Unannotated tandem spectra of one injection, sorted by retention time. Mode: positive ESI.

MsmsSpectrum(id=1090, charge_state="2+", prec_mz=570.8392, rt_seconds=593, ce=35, peaks=[(231.1190, 21), (249.1999, 42), (254.2678, 35), (266.1676, 21), (284.2316, 103), (364.3558, 54), (382.2764, 39), (412.3043, 28), (480.1760, 34), (489.0898, 690), (490.0104, 63), (498.1261, 206), (501.4586, 37), (506.8580, 60), (507.5606, 26), (519.4012, 97), (520.4168, 27), (553.3231, 42), (554.1295, 27), (562.2534, 1000), (563.0914, 141), (622.4666, 105), (623.4349, 31), (729.5798, 68), (730.5995, 45), (741.6237, 30), (746.7145, 30), (759.5253, 83), (760.4130, 27), (839.7067, 40), (857.6970, 398), (858.7041, 175), (887.6165, 80), (888.5825, 40), (984.5856, 30), (994.7996, 39)])

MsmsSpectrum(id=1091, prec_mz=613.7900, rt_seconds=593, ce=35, peaks=[(321.6780, 630), (509.3920, 196), (589.9412, 1000)])

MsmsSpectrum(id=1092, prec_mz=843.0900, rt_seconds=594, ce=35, peaks=[(768.3239, 1000), (797.4081, 369)])

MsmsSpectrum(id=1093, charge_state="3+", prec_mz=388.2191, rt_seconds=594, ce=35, peaks=[(249.0753, 86), (284.2601, 66), (313.8007, 49), (328.4277, 107), (331.1692, 57), (333.8822, 1000), (334.6531, 103), (339.7701, 850), (340.4106, 495), (345.8551, 54), (353.9085, 49), (362.2285, 118), (363.0391, 256), (365.8897, 55), (371.0340, 115), (373.9320, 98), (375.9492, 93), (376.7527, 436), (377.4023, 191), (382.6576, 754), (431.6846, 109), (432.5657, 73), (440.3503, 213), (441.4751, 108), (455.3319, 47), (470.8162, 66), (488.1696, 66), (500.4936, 137), (504.3669, 81), (509.1408, 533), (510.1046, 204), (511.1119, 54), (519.3218, 51), (544.3651, 118), (545.0745, 87), (552.8547, 217)])

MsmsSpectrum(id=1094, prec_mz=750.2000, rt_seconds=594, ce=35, peaks=[(443.0492, 287), (466.1354, 546), (669.4221, 782), (703.8554, 1000), (721.7733, 526), (732.0302, 460), (732.7650, 937)])

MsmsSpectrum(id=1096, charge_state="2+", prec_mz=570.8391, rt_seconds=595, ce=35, peaks=[(249.1798, 28), (254.1473, 61), (284.2125, 147), (364.4301, 68), (382.4864, 47), (412.4200, 49), (434.1357, 29), (480.2343, 62), (489.1326, 841), (490.0556, 94), (498.1425, 232), (501.5378, 43), (507.1156, 88), (519.3884, 103), (541.8255, 35), (544.6690, 26), (553.3151, 42), (554.0485, 89), (562.2744, 1000), (563.0370, 170), (622.4998, 93), (623.5236, 32), (729.6078, 123), (730.6637, 50), (741.5562, 41), (746.6445, 42), (759.5710, 85), (760.6797, 49), (840.7297, 28), (857.6699, 520), (858.6923, 142), (859.7871, 73), (887.7090, 85), (888.6336, 37), (994.7090, 53), (995.8121, 28)])

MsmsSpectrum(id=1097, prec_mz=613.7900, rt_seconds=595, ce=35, peaks=[(223.2697, 110), (275.1539, 40), (358.1553, 106), (546.2548, 174), (555.6921, 355), (582.1487, 213), (590.3881, 1000), (591.1739, 109), (595.6356, 365), (601.5741, 605)])

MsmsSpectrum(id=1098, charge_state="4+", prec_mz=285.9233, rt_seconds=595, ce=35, peaks=[(130.0079, 52), (147.0952, 85), (229.7980, 90), (231.2245, 50), (234.7226, 292), (248.1938, 54), (251.1861, 430), (251.7929, 114), (254.0465, 537), (260.3286, 182), (270.2519, 208), (271.2802, 36), (274.9387, 149), (277.4713, 1000), (280.3622, 39), (290.9209, 54), (298.2959, 55), (303.2391, 90), (311.8478, 575), (312.8873, 56), (326.4396, 706), (327.1729, 61), (332.4361, 307), (338.4991, 617), (369.6127, 47), (371.5136, 47), (380.4829, 261), (382.3661, 181), (383.3648, 65), (412.4130, 103), (429.3312, 88), (429.9731, 45), (458.4601, 61), (459.3470, 32), (519.5030, 77), (520.5779, 35)])

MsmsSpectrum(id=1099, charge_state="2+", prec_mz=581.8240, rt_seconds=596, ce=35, peaks=[(254.2647, 22), (376.3306, 26), (376.9988, 19), (384.9027, 87), (385.7065, 31), (431.3299, 25), (432.6143, 46), (433.5080, 20), (440.5331, 19), (494.8817, 34), (496.1724, 28), (500.2390, 72), (501.0956, 59), (504.1463, 52), (508.9785, 195), (509.6271, 150), (518.0333, 18), (518.9296, 20), (519.6070, 26), (552.1675, 46), (553.0505, 34), (559.1588, 21), (564.2866, 75), (564.9883, 74), (565.7006, 42), (573.3117, 1000), (574.1556, 422), (626.6088, 17), (644.5889, 40), (645.5856, 22), (781.5165, 25), (909.6041, 23), (910.7921, 16), (1006.7551, 42), (1007.6503, 20), (1105.1416, 17)])

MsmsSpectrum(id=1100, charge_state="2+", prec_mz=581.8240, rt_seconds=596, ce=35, peaks=[(231.2198, 20), (254.0258, 30), (355.3596, 23), (362.3205, 20), (376.8467, 33), (384.8661, 59), (423.8965, 17), (431.9606, 26), (432.5872, 30), (488.2874, 42), (495.3333, 25), (499.9220, 38), (500.8845, 63), (504.0244, 56), (509.1139, 281), (519.4796, 22), (529.9984, 18), (543.2699, 18), (544.0087, 16), (552.4408, 57), (555.7991, 33), (558.4149, 17), (559.3349, 16), (561.1671, 19), (563.7843, 24), (564.7688, 80), (573.3497, 1000), (574.0529, 189), (600.5518, 16), (626.3235, 17), (644.4228, 33), (645.5321, 25), (751.6277, 22), (768.8063, 23), (910.7509, 40), (1006.6107, 18)])

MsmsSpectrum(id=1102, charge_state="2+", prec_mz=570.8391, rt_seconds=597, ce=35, peaks=[(231.2489, 29), (249.1746, 54), (254.2500, 40), (266.2281, 33), (284.1524, 152), (364.3048, 57), (365.4640, 30), (382.5062, 51), (412.4501, 37), (480.2901, 41), (489.1825, 1000), (498.1801, 231), (506.8541, 66), (519.4455, 130), (520.4691, 46), (553.5757, 52), (561.9814, 457), (562.6179, 797), (622.4229, 99), (623.4810, 34), (729.5535, 121), (730.6286, 53), (741.5709, 43), (746.6564, 31), (759.4901, 96), (760.4842, 42), (839.6226, 34), (840.5909, 30), (857.6970, 525), (858.7148, 233), (859.7493, 52), (887.6085, 80), (888.7324, 36), (984.5940, 33), (994.7205, 65), (995.7969, 29)])

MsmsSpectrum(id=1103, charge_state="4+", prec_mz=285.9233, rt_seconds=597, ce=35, peaks=[(129.0794, 38), (129.9723, 38), (147.0327, 88), (229.7397, 86), (231.0481, 53), (234.6256, 201), (238.5410, 36), (247.9897, 45), (251.3495, 604), (254.0456, 479), (255.0193, 36), (260.2910, 159), (270.3769, 150), (271.2209, 40), (273.0647, 47), (274.7415, 181), (277.3875, 1000), (280.3584, 40), (291.1132, 49), (294.2586, 49), (296.6203, 49), (303.4337, 71), (311.9057, 674), (312.9318, 47), (326.3686, 644), (327.1161, 103), (332.4718, 377), (338.5495, 629), (371.5363, 51), (375.5022, 36), (380.4815, 186), (382.3816, 157), (412.3517, 47), (429.4846, 81), (458.3412, 61), (459.5463, 42)])

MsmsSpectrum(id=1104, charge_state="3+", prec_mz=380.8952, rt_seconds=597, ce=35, peaks=[(130.0037, 26), (147.0140, 64), (231.1651, 56), (251.2872, 181), (254.2658, 29), (260.2917, 74), (284.1250, 52), (303.1381, 36), (303.9216, 41), (311.8777, 1000), (312.8795, 50), (338.5692, 53), (360.0802, 48), (361.2310, 50), (364.3191, 64), (365.4298, 90), (366.3133, 30), (369.4868, 343), (371.5143, 94), (375.2192, 96), (412.2860, 44), (429.5299, 180), (458.4021, 35), (489.1240, 735), (490.1032, 101), (498.2391, 186), (499.0807, 40), (501.4827, 71), (507.1223, 252), (519.4369, 515), (520.4550, 144), (541.6575, 82), (622.4279, 163), (623.5334, 62), (729.6640, 25), (746.6490, 34)])

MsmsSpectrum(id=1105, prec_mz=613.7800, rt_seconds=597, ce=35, peaks=[(326.3737, 74), (330.0225, 90), (354.0001, 165), (355.3054, 219), (438.4301, 287), (486.1173, 97), (499.2147, 84), (521.0588, 68), (528.2857, 154), (534.8934, 333), (535.9318, 733), (542.2646, 201), (558.8178, 187), (578.2645, 399), (583.4422, 371), (585.7516, 547), (588.5497, 68), (590.1061, 586), (591.1071, 693), (592.7972, 102), (595.6829, 1000), (596.4406, 82), (597.5054, 332), (598.5640, 296), (602.4438, 512)])

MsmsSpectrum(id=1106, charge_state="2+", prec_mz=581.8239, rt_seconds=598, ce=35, peaks=[(254.1565, 49), (376.4056, 25), (384.7994, 44), (385.4055, 36), (430.8608, 19), (432.1828, 20), (479.5154, 15), (495.5722, 18), (500.0069, 81), (503.5649, 19), (504.2895, 41), (509.1539, 363), (517.8209, 25), (518.4871, 17), (519.6082, 39), (525.4872, 16), (538.9826, 34), (541.6525, 20), (543.3573, 39), (555.7928, 27), (564.5956, 111), (565.7509, 26), (572.9189, 260), (573.5887, 1000), (612.4118, 16), (626.5242, 23), (635.7803, 15), (644.3853, 33), (645.3486, 14), (729.7761, 17), (781.4852, 24), (782.6009, 20), (809.4865, 16), (891.9190, 17), (909.4915, 22), (1006.8101, 24)])

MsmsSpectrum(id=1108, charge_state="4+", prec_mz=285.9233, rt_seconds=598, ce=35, peaks=[(130.0804, 26), (146.9727, 111), (229.7908, 52), (231.1413, 55), (234.5978, 270), (248.2343, 53), (251.3138, 511), (254.0438, 411), (255.0993, 34), (260.3134, 114), (270.4722, 103), (274.9137, 88), (277.3999, 1000), (290.9568, 71), (294.4545, 46), (296.8183, 42), (298.5851, 28), (303.1584, 66), (311.8633, 628), (313.0065, 33), (316.4639, 42), (326.4172, 643), (332.4599, 283), (338.4413, 405), (365.4213, 43), (369.3954, 27), (371.2534, 41), (375.3275, 38), (380.4429, 160), (382.3954, 137), (383.3655, 27), (412.3011, 76), (429.5927, 120), (458.3344, 59), (519.5074, 63), (520.4453, 34)])

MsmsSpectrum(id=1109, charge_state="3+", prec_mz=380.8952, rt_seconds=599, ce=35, peaks=[(129.8683, 46), (147.0237, 61), (231.0560, 33), (251.2606, 158), (254.2444, 39), (260.4538, 56), (284.2147, 71), (303.3058, 65), (311.8915, 1000), (312.8600, 25), (326.4786, 43), (360.1512, 26), (364.3691, 71), (365.3754, 81), (366.1888, 36), (369.4041, 245), (371.5441, 96), (375.2255, 117), (412.3621, 48), (429.4850, 198), (444.5000, 27), (459.5181, 29), (476.1190, 39), (480.1759, 28), (489.1150, 798), (489.9798, 87), (498.1096, 200), (501.3745, 49), (502.3986, 30), (507.1104, 224), (519.4528, 518), (520.5135, 137), (525.1911, 25), (541.4255, 54), (622.5124, 214), (623.6476, 74)])

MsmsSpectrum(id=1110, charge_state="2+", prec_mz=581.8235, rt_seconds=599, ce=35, peaks=[(237.1939, 19), (254.2086, 18), (307.0320, 13), (364.3313, 12), (376.3047, 45), (384.8649, 56), (385.4899, 26), (422.0038, 18), (422.9784, 17), (431.0471, 15), (432.2619, 23), (433.0052, 12), (440.7571, 30), (479.7137, 16), (488.2266, 21), (491.6183, 14), (495.2477, 25), (500.1470, 100), (501.1025, 23), (503.8483, 26), (504.5497, 21), (509.2231, 320), (519.0279, 16), (543.8019, 22), (552.2662, 60), (552.9616, 12), (561.3141, 32), (564.5878, 196), (573.2834, 1000), (574.0171, 283), (644.3704, 30), (781.5920, 34), (909.5806, 35), (910.8016, 14), (1006.5002, 39), (1007.7455, 16)])

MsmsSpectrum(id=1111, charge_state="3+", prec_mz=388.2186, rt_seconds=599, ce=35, peaks=[(147.0278, 27), (249.1863, 27), (254.2570, 28), (284.1829, 47), (319.5078, 117), (330.4722, 56), (333.8374, 737), (334.5172, 235), (339.7513, 1000), (340.4004, 284), (345.7151, 143), (362.5417, 147), (363.5478, 55), (365.5700, 32), (367.7961, 28), (368.6777, 42), (371.1298, 65), (373.6823, 158), (376.9869, 378), (382.7109, 644), (429.5779, 56), (431.2621, 31), (432.5620, 75), (440.5898, 291), (441.5276, 66), (447.1981, 30), (479.6516, 46), (495.8440, 35), (500.7766, 27), (504.9440, 36), (509.1367, 396), (510.0092, 121), (517.8945, 32), (543.8264, 65), (544.6252, 58), (552.7203, 98)])

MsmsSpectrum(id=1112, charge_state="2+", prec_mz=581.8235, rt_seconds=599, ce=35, peaks=[(254.2832, 23), (376.3934, 50), (385.0197, 119), (385.9305, 21), (431.5827, 24), (432.5413, 45), (488.1700, 28), (491.6946, 23), (495.1563, 44), (496.0707, 15), (500.2405, 80), (501.0411, 43), (503.9777, 45), (509.1683, 321), (509.9856, 78), (518.1383, 32), (519.5803, 20), (534.9525, 15), (544.0362, 15), (552.5832, 109), (555.5692, 15), (556.6072, 16), (564.4689, 121), (565.3062, 99), (566.0451, 23), (573.3254, 1000), (574.0954, 400), (644.5400, 29), (645.5296, 16), (768.6620, 20), (781.4722, 27), (782.3801, 14), (909.7141, 25), (1006.7222, 37), (1007.6367, 39), (1008.7325, 17)])

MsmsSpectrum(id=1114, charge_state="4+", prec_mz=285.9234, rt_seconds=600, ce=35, peaks=[(129.1137, 32), (130.0157, 46), (147.0905, 74), (229.7979, 71), (231.0796, 93), (234.6348, 222), (238.1846, 32), (248.0872, 66), (249.1609, 35), (251.2961, 483), (254.0044, 500), (260.4128, 87), (266.4338, 33), (270.3915, 131), (274.9626, 147), (277.4090, 1000), (291.0180, 70), (294.4864, 45), (296.6951, 45), (298.2462, 35), (303.3415, 96), (311.8881, 535), (320.8278, 31), (326.4518, 553), (332.5094, 199), (338.4168, 404), (339.1236, 48), (375.7120, 55), (380.3569, 163), (380.9601, 47), (382.3789, 146), (412.3584, 60), (429.5160, 95), (458.2612, 44), (459.3773, 32), (519.4526, 55)])

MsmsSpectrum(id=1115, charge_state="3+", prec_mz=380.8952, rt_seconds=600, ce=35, peaks=[(147.0129, 50), (231.1394, 50), (251.3112, 211), (254.2511, 24), (260.2878, 47), (284.2106, 35), (303.2313, 41), (303.8776, 23), (311.8792, 1000), (312.7662, 41), (332.4052, 27), (360.4272, 48), (364.4344, 54), (365.4758, 104), (366.3298, 24), (369.4239, 223), (371.5009, 106), (375.2148, 115), (429.5463, 200), (444.6564, 38), (458.4095, 28), (488.9653, 528), (489.5926, 267), (492.9799, 34), (498.1405, 162), (501.4189, 43), (502.3916, 23), (507.1693, 222), (508.4044, 29), (519.4281, 423), (520.4274, 141), (525.4828, 30), (541.4517, 61), (622.4528, 162), (623.4833, 65), (746.7280, 29)])

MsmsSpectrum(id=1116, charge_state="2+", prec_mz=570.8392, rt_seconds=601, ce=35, peaks=[(254.1815, 25), (284.1922, 96), (285.2283, 20), (364.3984, 20), (382.2950, 27), (383.3177, 23), (412.4151, 29), (429.6989, 22), (434.3700, 19), (480.3671, 20), (480.9974, 41), (489.3375, 387), (490.1506, 180), (498.5369, 159), (507.2264, 34), (519.5300, 54), (520.5444, 38), (553.9345, 42), (554.7402, 22), (562.7181, 1000), (563.5906, 135), (622.5112, 24), (623.4526, 43), (729.3775, 27), (730.5707, 45), (759.5667, 29), (760.5875, 37), (761.6522, 22), (840.7607, 22), (857.6860, 73), (858.6450, 368), (859.6335, 96), (887.8040, 40), (888.6680, 56), (985.4804, 28), (995.7285, 51)])

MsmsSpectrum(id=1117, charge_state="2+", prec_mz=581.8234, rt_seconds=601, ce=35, peaks=[(254.2761, 34), (362.7430, 37), (376.0208, 38), (385.0212, 102), (385.8748, 25), (411.1647, 22), (424.2108, 30), (431.5495, 34), (432.7425, 30), (491.7568, 36), (495.1872, 40), (495.9183, 28), (500.1115, 75), (501.1050, 82), (504.7145, 32), (509.1653, 347), (509.9421, 57), (517.6964, 26), (518.7675, 29), (538.5339, 26), (543.4515, 20), (544.0541, 23), (551.7744, 49), (552.6791, 82), (560.9765, 27), (564.6440, 164), (565.4755, 75), (572.9464, 388), (573.6468, 1000), (574.5326, 146), (644.3982, 24), (781.7377, 24), (909.7226, 55), (910.6541, 28), (1006.7029, 53), (1007.6658, 25)])

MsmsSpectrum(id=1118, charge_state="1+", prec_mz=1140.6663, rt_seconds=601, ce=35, peaks=[(490.5389, 11), (585.0571, 11), (590.6107, 14), (622.5080, 19), (741.5979, 19), (759.5287, 24), (839.6047, 12), (840.7761, 13), (841.6460, 15), (857.9564, 19), (875.9751, 12), (887.5431, 159), (949.8268, 15), (958.3474, 19), (959.7292, 52), (966.7784, 22), (976.7625, 84), (977.7294, 48), (984.7069, 77), (994.7239, 226), (1012.7383, 16), (1081.7974, 27), (1089.6395, 12), (1098.6760, 42), (1105.8677, 67), (1106.8462, 26), (1113.5059, 14), (1122.6934, 1000), (1123.7214, 708)])

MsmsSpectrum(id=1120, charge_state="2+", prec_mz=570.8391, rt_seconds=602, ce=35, peaks=[(254.2474, 35), (266.2852, 29), (284.1439, 131), (364.3476, 54), (382.2927, 51), (412.3666, 49), (429.5054, 34), (480.6799, 31), (489.1516, 778), (490.0585, 114), (497.8688, 116), (498.5656, 109), (501.4061, 34), (507.2159, 87), (519.4199, 129), (520.4545, 40), (541.6545, 50), (553.2937, 79), (554.0954, 42), (562.2631, 1000), (563.1216, 292), (622.4285, 124), (623.4456, 39), (729.5403, 113), (730.5880, 48), (741.5889, 40), (759.5375, 73), (760.5228, 41), (840.7417, 34), (857.6528, 474), (858.6483, 228), (859.6578, 49), (887.5999, 102), (888.7204, 49), (984.8523, 33), (994.7894, 43)])

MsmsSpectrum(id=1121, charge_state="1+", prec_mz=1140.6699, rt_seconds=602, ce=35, peaks=[(458.2343, 14), (519.5443, 10), (622.3909, 34), (723.5723, 20), (741.5840, 23), (759.3702, 20), (841.8602, 11), (857.8229, 28), (887.6459, 218), (932.6702, 10), (950.8242, 13), (958.9698, 14), (959.8561, 17), (966.6436, 39), (976.7551, 86), (977.6595, 27), (984.6361, 55), (994.6423, 260), (1012.7217, 20), (1080.7241, 11), (1081.7087, 21), (1098.7122, 12), (1104.9651, 12), (1105.7925, 46), (1106.6428, 47), (1122.7101, 1000), (1123.7609, 799)])

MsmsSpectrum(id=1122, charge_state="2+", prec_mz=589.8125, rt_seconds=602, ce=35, peaks=[(314.4431, 16), (370.4503, 25), (383.7299, 17), (384.6253, 13), (393.0489, 35), (432.0599, 17), (440.3881, 33), (442.6746, 12), (448.5588, 28), (486.8235, 13), (487.5204, 16), (495.8795, 13), (499.4457, 17), (503.1581, 91), (508.5384, 166), (511.9040, 94), (517.1030, 525), (525.8665, 26), (551.3115, 33), (551.9212, 23), (560.2835, 58), (564.1485, 23), (568.8965, 23), (569.5256, 31), (572.6870, 212), (573.5914, 46), (574.2849, 12), (581.3259, 1000), (581.9758, 271), (660.3839, 28), (685.6534, 12), (797.5284, 24), (926.5810, 14), (936.2874, 11), (1022.6386, 29), (1141.8511, 19)])

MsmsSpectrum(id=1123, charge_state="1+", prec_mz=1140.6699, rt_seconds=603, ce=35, peaks=[(622.4070, 29), (741.4578, 27), (759.4816, 21), (760.3752, 11), (820.7784, 10), (840.6296, 14), (857.7336, 26), (858.8285, 14), (870.5883, 11), (887.5997, 200), (888.6960, 64), (934.7964, 11), (950.7916, 12), (959.7673, 17), (960.8429, 13), (966.6704, 23), (967.7953, 16), (976.7249, 51), (977.7139, 87), (978.8424, 24), (984.7139, 47), (985.7725, 22), (994.7163, 166), (995.7177, 98), (1012.7738, 30), (1013.8396, 12), (1081.7441, 29), (1082.8030, 20), (1096.5139, 12), (1105.7422, 35), (1106.6890, 64), (1107.6492, 25), (1122.7677, 687), (1123.7744, 1000), (1124.7512, 328)])

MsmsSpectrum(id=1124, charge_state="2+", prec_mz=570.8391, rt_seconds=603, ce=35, peaks=[(249.1586, 26), (254.2044, 33), (266.1968, 21), (284.1151, 106), (364.4590, 51), (382.3628, 47), (383.4222, 25), (412.3437, 24), (430.1540, 34), (480.3568, 31), (489.5128, 781), (490.5479, 50), (498.3121, 157), (499.1426, 63), (507.4318, 56), (519.3844, 57), (520.5273, 65), (541.9590, 32), (554.0366, 55), (562.6451, 1000), (563.5577, 125), (622.4763, 57), (623.4870, 59), (729.6033, 36), (730.6185, 78), (742.6151, 22), (747.6531, 26), (759.5775, 39), (760.5242, 68), (857.6355, 97), (858.6662, 405), (859.6097, 111), (888.6162, 92), (889.5493, 28), (985.7591, 25), (995.7273, 45)])

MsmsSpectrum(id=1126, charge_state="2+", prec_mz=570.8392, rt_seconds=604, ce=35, peaks=[(254.1380, 43), (284.2043, 132), (364.3010, 62), (382.4170, 37), (412.3736, 38), (429.5568, 38), (480.1578, 61), (489.1487, 827), (490.0735, 116), (498.1310, 227), (499.0168, 40), (501.5156, 33), (507.1030, 67), (519.4323, 109), (520.4874, 34), (541.5474, 32), (553.3222, 42), (554.1626, 44), (562.2377, 1000), (563.1072, 255), (622.4155, 112), (623.5260, 62), (729.5452, 112), (730.5719, 42), (741.5833, 33), (746.7018, 36), (759.5467, 76), (760.5037, 45), (839.7322, 31), (857.6005, 437), (858.6470, 257), (859.6767, 68), (887.6391, 73), (888.6763, 55), (984.6421, 50), (994.7979, 49)])

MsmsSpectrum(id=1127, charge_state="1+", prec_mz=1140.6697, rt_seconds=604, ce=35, peaks=[(458.3638, 22), (604.5558, 15), (622.5198, 21), (723.3345, 15), (729.6096, 15), (741.6365, 46), (759.4979, 45), (798.3286, 13), (839.9735, 13), (840.8352, 15), (843.8599, 12), (857.6761, 19), (869.6001, 16), (887.5327, 162), (949.1592, 18), (950.8929, 11), (966.7588, 26), (976.6425, 95), (977.6992, 41), (984.6661, 57), (994.0825, 17), (994.8186, 233), (1012.6909, 30), (1062.6376, 13), (1081.6680, 27), (1098.7131, 12), (1104.9446, 22), (1105.6979, 53), (1106.7698, 24), (1122.7542, 1000), (1123.6958, 807)])

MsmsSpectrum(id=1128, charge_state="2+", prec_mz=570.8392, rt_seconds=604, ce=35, peaks=[(231.2316, 29), (249.1680, 33), (254.2237, 44), (284.1370, 147), (285.2631, 55), (364.3549, 44), (365.4009, 42), (382.2936, 38), (429.7545, 32), (480.5737, 42), (489.5569, 1000), (490.7092, 31), (498.5150, 271), (507.4695, 40), (519.4428, 61), (520.5062, 62), (542.1034, 34), (553.9569, 67), (562.4915, 882), (563.1438, 718), (622.5328, 85), (623.6280, 57), (729.6373, 65), (730.5392, 102), (731.6274, 29), (742.5892, 37), (747.5625, 35), (759.5872, 48), (760.5789, 61), (857.7268, 195), (858.6829, 500), (859.6708, 95), (887.6480, 36), (888.6227, 82), (985.5643, 45), (995.8574, 51)])

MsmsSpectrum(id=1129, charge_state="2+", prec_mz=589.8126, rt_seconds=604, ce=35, peaks=[(314.9748, 18), (382.2280, 11), (384.1359, 18), (393.0119, 80), (427.5264, 15), (429.8122, 11), (431.8983, 29), (440.2643, 49), (448.5388, 14), (478.4567, 11), (495.9218, 14), (496.8270, 22), (499.3972, 16), (503.1050, 127), (508.3707, 117), (509.0056, 34), (511.9522, 72), (516.8591, 322), (517.5495, 151), (519.4958, 22), (526.1148, 20), (551.9840, 28), (560.3111, 82), (560.9847, 42), (563.6802, 16), (569.1154, 41), (572.6570, 193), (573.6296, 42), (581.2735, 1000), (581.9831, 454), (582.6177, 14), (660.4260, 32), (661.4099, 25), (797.5883, 31), (1022.4142, 21), (1023.5685, 13)])

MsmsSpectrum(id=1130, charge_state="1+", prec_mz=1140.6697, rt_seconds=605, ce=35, peaks=[(364.4284, 14), (604.4736, 25), (622.4935, 18), (723.7435, 14), (724.4400, 14), (741.4706, 32), (742.5478, 20), (760.4764, 16), (840.6842, 15), (857.5814, 23), (869.0751, 13), (887.5490, 177), (888.7097, 73), (961.2869, 15), (966.7819, 30), (967.7603, 32), (976.6661, 62), (977.7916, 71), (984.5858, 52), (985.6805, 41), (994.7755, 125), (995.7200, 84), (1011.1483, 19), (1012.2170, 14), (1012.9698, 31), (1013.7146, 21), (1063.7546, 18), (1080.9004, 31), (1081.6575, 27), (1082.7310, 21), (1106.3875, 40), (1107.0698, 15), (1107.7246, 35), (1122.7926, 644), (1123.7695, 1000), (1124.8383, 293)])

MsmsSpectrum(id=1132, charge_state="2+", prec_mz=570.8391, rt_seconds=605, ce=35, peaks=[(249.2035, 42), (254.3144, 52), (266.2167, 36), (284.2032, 135), (364.4238, 73), (382.4077, 54), (412.4290, 49), (480.3036, 55), (489.1470, 777), (490.0924, 126), (497.9668, 162), (498.6577, 105), (507.1170, 67), (519.3898, 128), (520.5236, 40), (553.2818, 61), (554.1830, 50), (562.2404, 1000), (563.0106, 202), (563.7024, 65), (622.4652, 118), (623.5297, 34), (729.5484, 119), (730.5720, 52), (741.4638, 41), (746.6302, 28), (759.5184, 95), (760.5907, 40), (839.8533, 34), (857.6860, 501), (858.6358, 269), (859.6550, 68), (887.5569, 94), (888.6281, 45), (984.7039, 41), (994.6611, 49)])

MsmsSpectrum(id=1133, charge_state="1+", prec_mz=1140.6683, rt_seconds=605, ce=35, peaks=[(501.5933, 12), (622.7540, 27), (701.9188, 10), (741.4919, 31), (742.6179, 12), (759.5065, 19), (760.2056, 22), (820.6104, 18), (838.9276, 11), (887.6279, 222), (888.6768, 51), (933.7206, 12), (949.5807, 13), (951.0227, 24), (959.6069, 13), (960.7904, 25), (966.6117, 26), (967.6862, 11), (976.8143, 57), (977.7424, 66), (978.7649, 30), (984.5876, 75), (985.7463, 13), (994.7278, 149), (995.7412, 112), (1012.9272, 22), (1013.8431, 18), (1080.7479, 15), (1081.7307, 17), (1082.6934, 23), (1105.8187, 39), (1106.7452, 41), (1107.8696, 23), (1122.7424, 632), (1123.8146, 1000), (1124.7739, 393)])

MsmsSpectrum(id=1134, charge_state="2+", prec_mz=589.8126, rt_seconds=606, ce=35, peaks=[(392.7870, 19), (393.4447, 20), (430.3948, 11), (432.0662, 14), (440.2603, 25), (440.8807, 16), (494.9548, 11), (496.0759, 13), (499.2766, 11), (503.2294, 67), (504.1552, 11), (508.2882, 51), (509.0391, 49), (511.7476, 36), (512.4446, 19), (516.8710, 162), (517.5234, 90), (525.8719, 26), (552.0638, 15), (559.7410, 30), (560.6049, 55), (563.8417, 14), (568.9144, 12), (572.4131, 62), (573.1878, 86), (581.4784, 1000), (660.5112, 14), (797.5294, 16), (1022.4810, 16), (1023.7868, 12)])

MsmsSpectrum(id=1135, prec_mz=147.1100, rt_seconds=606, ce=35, peaks=[(84.0404, 15), (129.0055, 126), (129.9922, 1000)])

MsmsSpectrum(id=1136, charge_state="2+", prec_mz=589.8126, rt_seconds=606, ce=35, peaks=[(382.3835, 12), (393.7914, 26), (425.1277, 16), (430.1264, 14), (431.6546, 32), (439.1017, 44), (440.0209, 13), (448.1573, 11), (449.1245, 11), (485.8207, 11), (499.7032, 15), (502.8178, 77), (503.6566, 39), (508.5884, 122), (509.6475, 14), (512.0938, 96), (512.9431, 20), (517.1793, 448), (518.0177, 32), (519.3586, 13), (526.3050, 24), (542.4103, 11), (551.4492, 22), (552.2313, 22), (560.2348, 58), (561.0895, 44), (569.0817, 44), (572.3367, 81), (573.0823, 105), (581.3483, 1000), (582.1362, 423), (660.4063, 30), (797.5911, 23), (1022.5694, 30), (1140.6536, 11), (1142.2822, 18)])

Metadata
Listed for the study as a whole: food metagenome, blank sample
Instrument: LTQ-FT (Thermo Fisher Scientific)
Sample: food: Cheeses (processed); organism: food metagenome
Project: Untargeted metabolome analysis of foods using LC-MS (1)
